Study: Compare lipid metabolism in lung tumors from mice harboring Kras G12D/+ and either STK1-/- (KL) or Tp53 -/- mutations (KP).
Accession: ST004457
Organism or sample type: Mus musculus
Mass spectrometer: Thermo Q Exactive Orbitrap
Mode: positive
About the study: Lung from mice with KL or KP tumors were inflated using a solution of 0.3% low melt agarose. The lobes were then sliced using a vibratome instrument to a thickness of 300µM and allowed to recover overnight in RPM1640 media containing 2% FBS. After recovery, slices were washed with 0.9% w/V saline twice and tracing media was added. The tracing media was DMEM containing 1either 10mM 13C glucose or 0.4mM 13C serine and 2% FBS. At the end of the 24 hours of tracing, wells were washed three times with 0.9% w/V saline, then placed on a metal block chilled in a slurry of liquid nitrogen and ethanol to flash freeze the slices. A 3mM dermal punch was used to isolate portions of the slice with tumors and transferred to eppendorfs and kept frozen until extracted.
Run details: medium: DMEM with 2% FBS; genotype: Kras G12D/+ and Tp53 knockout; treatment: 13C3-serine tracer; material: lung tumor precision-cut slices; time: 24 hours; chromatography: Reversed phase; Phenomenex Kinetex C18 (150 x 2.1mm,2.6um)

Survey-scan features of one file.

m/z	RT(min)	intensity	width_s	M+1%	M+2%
853.751	14.44	2.1e6	13	-	-
878.700	14.44	1.8e6	8	-	-
848.695	14.44	1.7e6	6	-	-
885.772	14.45	3.5e6	32	36	-
847.731	14.45	2.5e6	10	-	-
808.703	14.45	2.3e6	6	60	23
854.698	14.45	9.9e5	10	53	-
1323.271	14.45	8.3e5	6	-	-
602.521	14.45	7.2e5	7	-	-
1344.249	14.46	8.8e5	6	105	63
879.704	14.47	1.2e6	8	-	-
1049.899	14.47	7.3e5	21	-	-
891.812	14.47	6.9e5	19	-	-
884.769	14.48	5.9e6	32	-	-
770.681	14.48	4.6e6	17	-	-
855.759	14.48	1.5e6	11	-	-
1023.821	14.48	1.1e6	15	-	-
1322.268	14.48	9.6e5	5	-	-
944.752	14.49	2.2e6	15	-	-
848.734	14.49	1.7e6	11	-	-
822.674	14.49	9.6e5	7	56	-
958.823	14.49	9.3e5	17	-	-
849.677	14.49	8.5e5	14	-	-
740.523	14.49	7.3e5	18	55	-
973.805	14.50	8.2e6	26	40	11
696.626	14.50	7.2e6	7	48	13
653.550	14.50	3.0e6	7	47	-
768.699	14.50	2.5e6	21	-	-
871.740	14.50	2.3e6	13	-	-
675.532	14.50	1.1e6	6	43	-
774.657	14.50	1.1e6	19	-	-
772.689	14.50	1.0e6	14	-	-
733.693	14.50	7.3e5	7	58	-
623.561	14.50	2.1e6	7	46	-
1022.818	14.51	1.2e6	13	-	-
958.786	14.51	1.0e6	16	-	-
606.619	14.51	8.1e5	10	-	-
990.789	14.51	7.3e5	6	69	-
839.699	14.52	4.4e6	8	-	-
892.677	14.52	1.4e6	12	61	-
712.600	14.52	8.3e5	7	-	-
981.850	14.53	8.6e5	25	-	-
855.657	14.53	8.2e5	3	-	-
645.543	14.54	3.9e6	7	41	13
690.603	14.55	7.5e6	7	50	11
996.802	14.56	3.1e6	18	78	-
603.534	14.56	2.6e6	13	40	-
673.576	14.56	1.1e6	7	68	-
874.630	14.56	1.1e6	6	52	-
690.636	14.57	2.5e6	6	55	-
846.293	14.57	1.4e6	6	69	63
632.635	14.57	4.3e6	9	56	32
851.698	14.58	2.4e6	9	62	25
648.594	14.59	5.9e6	5	45	-
873.750	14.59	8.9e5	9	52	-
565.547	14.59	7.7e5	7	-	-
523.509	14.59	7.6e5	5	-	-
721.669	14.60	1.4e6	19	-	-
672.626	14.61	5.5e6	7	60	-
844.736	14.61	5.4e6	9	-	-
944.711	14.61	2.9e6	10	57	22
654.567	14.61	8.2e5	7	-	-
717.622	14.61	7.3e5	9	-	-
1300.280	14.61	7.1e5	3	81	72
906.791	14.62	5.4e6	24	-	-
832.725	14.62	2.4e6	9	-	-
916.677	14.62	1.6e6	8	-	-
830.655	14.62	1.4e6	6	-	-
878.665	14.62	1.3e6	8	57	-
915.821	14.62	1.0e6	35	-	-
1286.267	14.62	6.9e5	5	125	80
854.659	14.63	3.0e6	12	59	26
855.731	14.63	2.8e6	10	-	-
962.893	14.63	1.7e6	37	-	-
897.732	14.63	1.2e6	14	-	-
788.544	14.63	1.1e6	40	-	-
931.772	14.63	9.9e5	19	-	-
862.734	14.63	9.5e5	18	-	-
1308.249	14.63	9.1e5	4	76	63
1518.383	14.63	8.2e5	6	48	55
656.570	14.63	7.2e5	7	-	-
658.611	14.64	4.2e6	6	48	21
720.665	14.64	2.8e6	18	-	-
716.619	14.64	1.3e6	11	-	-
760.622	14.64	7.0e5	7	52	-
672.593	14.65	7.3e6	6	47	12
858.782	14.65	4.6e6	19	28	-
928.824	14.65	4.3e6	36	-	-
651.532	14.65	2.3e6	7	58	-
655.566	14.65	1.9e6	13	-	-
677.548	14.65	9.3e5	5	41	-
917.680	14.65	9.3e5	8	-	-
904.776	14.66	7.8e5	11	-	-
600.608	14.66	7.5e5	7	-	-
888.842	14.67	8.6e5	27	-	-
907.794	14.68	3.4e6	25	-	-
826.635	14.68	1.5e6	13	53	-
960.887	14.68	7.7e5	43	-	-
931.834	14.69	4.6e6	29	-	-
977.837	14.70	2.0e6	30	-	-
580.529	14.70	8.2e5	24	-	-
942.692	14.70	7.0e5	7	63	-
993.765	14.71	6.9e6	11	70	28
979.843	14.71	1.9e6	42	-	-
930.831	14.72	7.6e6	35	-	-
990.755	14.72	4.1e6	12	69	39
882.760	14.72	3.4e6	24	-	-
847.740	14.72	1.9e6	18	-	-
684.626	14.72	1.9e6	5	41	20
832.679	14.72	1.8e6	8	60	-
932.838	14.72	1.7e6	24	38	-
861.730	14.72	1.7e6	16	-	-
887.839	14.72	1.5e6	19	-	-
918.826	14.72	8.4e5	33	-	-
916.739	14.73	5.6e6	32	64	-
622.577	14.73	2.1e6	9	58	-
959.883	14.73	1.6e6	41	-	-
666.603	14.74	4.6e6	12	44	12
1000.833	14.74	1.9e6	27	-	-
934.785	14.74	1.8e6	38	-	-
883.825	14.74	1.6e6	35	-	-
881.757	14.75	5.9e6	24	-	-
919.749	14.75	5.2e6	31	75	28
980.847	14.75	1.4e6	36	-	-
924.742	14.75	1.0e6	22	49	-
923.765	14.75	7.2e5	6	-	-
860.771	14.76	7.5e6	16	54	17
904.744	14.76	3.0e6	19	-	-
853.748	14.76	2.2e6	13	-	-
914.817	14.76	1.6e6	38	-	-
674.609	14.76	1.2e6	6	58	-
978.839	14.76	1.1e6	30	-	-
786.637	14.76	9.5e5	10	-	-
816.649	14.77	1.8e6	6	61	-
963.896	14.77	1.1e6	39	-	-
883.763	14.77	1.1e6	21	-	-
807.718	14.77	7.0e5	15	-	-
1414.976	14.77	1.4e6	11	97	-
1397.949	14.77	1.1e6	9	111	56
1681.524	14.77	9.1e5	13	122	-
852.744	14.79	3.7e6	15	-	-
1684.533	14.79	8.1e5	13	-	-
876.662	14.79	7.9e5	19	-	-
976.833	14.80	2.4e6	37	-	-
935.789	14.80	1.2e6	38	-	-
954.830	14.81	6.2e6	30	53	18
631.566	14.81	5.1e6	18	45	14
952.826	14.81	4.0e6	31	-	-
607.566	14.81	2.2e6	18	-	-
733.557	14.81	1.3e6	48	-	-
955.773	14.81	1.0e6	13	-	-
648.593	14.82	8.2e6	6	45	9
852.765	14.82	1.5e6	16	-	-
704.581	14.82	9.8e5	6	-	-
908.767	14.83	3.6e6	24	63	-
843.685	14.83	2.0e6	19	-	-
1003.844	14.83	1.3e6	16	-	-
930.783	14.83	1.2e6	14	-	-
837.747	14.83	7.9e5	6	-	-
958.879	14.84	2.3e6	38	-	-
826.767	14.84	1.5e6	16	-	-
1001.836	14.84	1.5e6	24	-	-
829.689	14.84	1.4e6	9	-	-
1628.479	14.84	1.3e6	11	62	-
523.472	14.84	1.1e6	15	-	-
608.570	14.84	9.8e5	22	-	-
838.750	14.84	7.0e5	11	83	-
624.593	14.84	5.4e6	8	39	11
1500.410	14.84	2.5e6	16	85	61
589.555	14.84	1.9e6	9	34	-
549.488	14.85	3.5e6	18	49	-
907.764	14.85	1.1e6	14	-	-
593.550	14.85	8.0e5	7	-	-
828.684	14.87	2.5e6	10	-	-
945.755	14.87	2.2e6	14	-	-
858.695	14.87	2.2e6	17	55	-
660.665	14.87	2.0e6	7	-	-
829.750	14.87	1.4e6	12	65	-
834.736	14.87	1.1e6	9	79	-
680.582	14.87	1.1e6	5	45	-
1627.477	14.87	1.0e6	12	-	-
1703.500	14.87	7.0e5	15	-	-
906.760	14.88	2.6e6	21	-	-
929.779	14.88	2.6e6	18	-	-
980.278	14.88	2.4e6	6	-	-
961.890	14.88	2.3e6	45	-	-
1498.410	14.88	1.7e6	14	115	-
918.745	14.88	1.6e6	32	-	-
828.747	14.88	1.2e6	10	-	-
836.772	14.88	7.7e5	13	68	-
679.680	14.88	7.7e5	4	-	-
1004.847	14.88	7.4e5	14	-	-
551.540	14.88	7.2e5	6	-	-
826.741	14.89	1.6e6	10	-	-
864.777	14.89	9.5e5	17	-	-
943.749	14.90	8.0e6	11	-	-
940.739	14.90	6.5e6	12	71	-
878.764	14.90	1.2e6	19	-	-
661.669	14.90	1.0e6	8	-	-
831.758	14.90	9.4e5	11	53	-
678.677	14.90	9.3e5	5	-	-
821.725	14.91	5.0e6	12	-	-
981.279	14.91	2.0e6	7	74	-
821.664	14.91	7.4e5	14	-	-
825.738	14.92	2.0e6	10	-	-
801.685	14.92	1.5e6	7	42	-
911.838	14.92	8.2e5	17	-	-
944.752	14.93	5.5e6	12	-	-
928.775	14.93	3.5e6	17	-	-
926.781	14.93	3.2e6	14	-	-
942.745	14.93	2.0e6	10	-	-
912.841	14.93	9.2e5	18	-	-
1707.450	14.93	7.6e5	15	-	-
905.757	14.94	3.9e6	23	-	-
827.743	14.94	1.8e6	10	-	-
890.724	14.94	1.4e6	10	59	-
998.817	14.94	1.3e6	18	-	-
841.715	14.94	1.1e6	10	-	-
1002.845	14.94	1.0e6	7	-	-
1075.915	14.94	7.1e5	23	-	-
939.796	14.95	1.4e6	14	-	-
872.745	14.95	1.1e6	17	-	-
1447.954	14.95	1.0e6	7	-	-
917.826	14.95	9.9e5	15	-	-
874.689	14.95	7.4e5	23	-	-
866.745	14.95	7.1e5	4	-	-
927.785	14.96	2.1e6	13	-	-
804.684	14.96	1.1e6	11	-	-
860.676	14.96	9.4e5	6	-	-
946.726	14.96	8.0e5	12	68	-
1423.965	14.97	4.4e6	7	78	47
692.619	14.97	2.1e6	9	51	-
918.703	14.98	4.4e6	15	-	-
600.507	14.98	1.7e6	9	27	-
910.835	14.98	9.9e5	15	-	-
909.830	14.98	8.6e5	21	-	-
1440.991	14.98	6.3e6	8	77	49
573.488	14.98	3.2e6	7	43	-
830.699	14.98	2.4e6	9	59	22
938.792	14.98	2.3e6	13	-	-
703.575	14.98	1.7e6	27	-	-
861.680	14.98	7.6e5	5	-	-
831.731	14.99	3.0e6	8	69	58
1445.946	14.99	1.6e6	8	95	-
552.507	14.99	1.5e6	12	-	-
623.504	14.99	1.4e6	24	-	-
879.746	14.99	1.3e6	8	-	-
1781.467	14.99	7.1e5	8	87	-
674.608	15.00	1.2e6	6	-	-
657.582	15.00	1.2e6	7	40	-
874.751	15.00	9.1e5	16	-	-
913.844	15.00	7.5e5	17	-	-
917.699	15.01	6.5e6	17	-	-
842.722	15.01	4.0e6	10	-	-
908.827	15.01	1.2e6	17	-	-
1776.512	15.01	9.7e5	8	63	-
940.797	15.01	9.0e5	5	47	-
999.820	15.01	8.4e5	20	-	-
707.541	15.01	7.1e5	6	-	-
871.679	15.01	6.9e5	13	69	-
971.770	15.02	2.1e6	13	26	16
919.704	15.02	1.5e6	14	-	-
921.731	15.02	7.4e5	17	-	-
624.507	15.02	7.0e5	21	-	-
551.503	15.03	3.6e6	24	-	-
804.648	15.03	9.1e5	5	56	-
682.670	15.04	3.6e6	6	48	12
1515.007	15.04	8.9e5	6	104	55
813.778	15.04	1.2e6	14	68	94
875.754	15.04	9.0e5	19	-	-
865.713	15.05	4.6e6	7	-	-
809.763	15.05	2.0e6	11	56	-
1775.507	15.05	7.2e5	13	-	-
805.751	15.07	4.6e6	14	55	69
854.700	15.07	7.9e5	11	-	-
800.673	15.08	1.7e6	16	-	-
873.748	15.08	1.2e6	12	-	-
812.774	15.08	9.8e5	10	-	-
1497.978	15.08	7.7e5	9	94	-
799.731	15.09	5.6e6	15	75	107
664.660	15.09	2.1e6	5	56	-
1477.348	15.09	9.7e5	10	-	-
1551.363	15.10	2.6e6	8	126	79
1529.382	15.11	3.6e6	7	119	69
1428.329	15.11	7.5e5	7	100	-
1304.296	15.11	1.6e6	6	-	-
1450.311	15.11	1.0e6	7	-	-
1533.404	15.11	9.3e5	11	133	-
675.636	15.11	9.1e5	9	-	-
803.744	15.12	5.9e6	15	59	-
602.623	15.12	9.1e5	7	-	-
742.635	15.12	7.7e5	9	-	-
1448.304	15.12	7.3e5	8	-	-
748.612	15.12	7.2e5	6	-	-
688.600	15.13	2.7e6	7	56	-
816.646	15.13	8.8e5	5	-	-
614.623	15.14	6.6e6	7	45	19
908.710	15.14	1.3e6	9	59	-
1535.411	15.14	9.7e5	9	-	-
709.692	15.15	3.5e6	8	49	18
1532.396	15.15	1.5e6	10	-	-
608.634	15.15	1.3e6	6	50	-
1478.351	15.15	9.3e5	10	-	-
1513.427	15.15	8.5e5	7	-	-
1510.417	15.16	8.9e5	8	116	104
811.771	15.17	1.6e6	12	-	-
1451.314	15.17	1.1e6	7	62	-
797.663	15.18	1.2e6	23	-	-
556.530	15.19	6.5e6	7	35	7
1326.300	15.19	3.8e6	5	107	60
1348.280	15.19	2.0e6	6	126	50
1491.007	15.19	1.6e6	7	94	36
1474.981	15.19	1.0e6	8	-	-
640.639	15.20	9.0e5	7	-	-
698.642	15.22	6.1e6	7	45	15
583.566	15.22	3.6e6	5	34	-
565.556	15.22	2.9e6	6	36	-
856.715	15.22	9.3e5	11	-	-
716.634	15.22	9.2e5	12	-	-
832.776	15.23	4.1e6	23	57	22
735.708	15.23	1.1e6	7	53	-
757.703	15.23	9.3e5	7	47	-
1471.962	15.24	3.8e6	7	79	51
718.634	15.24	1.6e6	9	50	-
1452.990	15.25	1.8e6	6	29	-
842.744	15.25	1.7e6	7	-	-
581.551	15.25	9.2e5	7	-	-
598.577	15.25	1.9e6	7	44	-
852.646	15.26	1.3e6	9	63	-
884.710	15.26	8.1e5	9	-	-
909.808	15.26	7.2e5	13	-	-
634.650	15.28	4.0e6	6	57	-
604.538	15.28	7.2e5	16	-	-
908.806	15.29	1.3e6	17	-	-
579.535	15.29	9.6e5	20	43	-
888.811	15.29	7.9e5	9	-	-
866.766	15.29	7.3e5	17	57	-
808.776	15.30	1.9e6	32	64	-
891.852	15.31	1.6e6	19	-	-
674.608	15.31	8.8e5	7	60	-
921.833	15.31	8.2e5	15	-	-
895.698	15.31	7.8e5	15	-	-
885.770	15.32	3.6e6	16	29	-
1350.373	15.32	3.2e6	10	120	-
884.828	15.32	1.7e6	18	-	-
856.680	15.32	1.6e6	7	52	-
778.744	15.32	1.3e6	29	-	-
893.827	15.32	9.7e5	11	-	-
920.311	15.32	8.9e5	4	93	65
918.826	15.32	8.0e5	17	-	-
881.758	15.32	5.9e6	15	-	-
537.524	15.32	2.6e6	18	44	-
886.834	15.32	1.6e6	17	-	-
887.808	15.32	1.6e6	17	-	-
1022.817	15.32	1.0e6	14	-	-
582.545	15.32	9.2e5	15	-	-
890.817	15.32	8.4e5	15	-	-
853.760	15.33	1.2e6	15	-	-
855.766	15.33	1.0e6	12	-	-
890.756	15.33	9.5e5	10	-	-
887.746	15.34	3.2e6	16	-	-
887.838	15.34	2.3e6	17	-	-
850.751	15.34	1.1e6	12	-	-
848.745	15.34	1.0e6	7	-	-
576.507	15.34	1.0e6	37	-	-
609.571	15.34	9.3e5	6	-	-
940.678	15.34	7.0e5	9	-	-
642.603	15.35	7.4e6	7	39	11
904.743	15.35	1.4e6	22	-	-
1399.965	15.36	9.5e5	10	91	-
909.824	15.36	8.4e5	9	68	-
884.797	15.37	8.3e6	19	-	-
884.767	15.37	6.9e6	16	-	-
886.804	15.37	5.0e6	18	-	-
918.745	15.37	4.8e6	12	-	-
952.776	15.37	3.9e6	13	70	27
889.845	15.37	2.4e6	17	64	-
888.749	15.37	2.3e6	15	-	-
885.831	15.37	2.2e6	16	-	-
900.742	15.37	2.0e6	17	-	-
1040.770	15.37	1.9e6	9	69	-
647.559	15.37	1.5e6	6	41	-
851.754	15.37	1.4e6	10	62	-
1416.992	15.37	1.3e6	10	67	38
865.765	15.37	1.3e6	18	-	-
914.817	15.37	1.3e6	18	-	-
849.748	15.37	1.2e6	9	-	-
854.745	15.37	1.0e6	4	60	-
891.821	15.37	9.7e5	13	76	-
1043.781	15.37	8.6e5	8	-	-
917.827	15.37	8.2e5	16	-	-
895.834	15.37	7.6e5	17	-	-
925.769	15.37	7.3e5	12	-	-
894.831	15.37	7.3e5	16	-	-
647.459	15.38	2.2e6	5	50	-
894.692	15.38	1.4e6	12	-	-
925.708	15.38	1.3e6	9	38	-
892.855	15.38	1.0e6	17	-	-
893.858	15.38	9.5e5	14	-	-
922.699	15.38	9.4e5	10	-	-
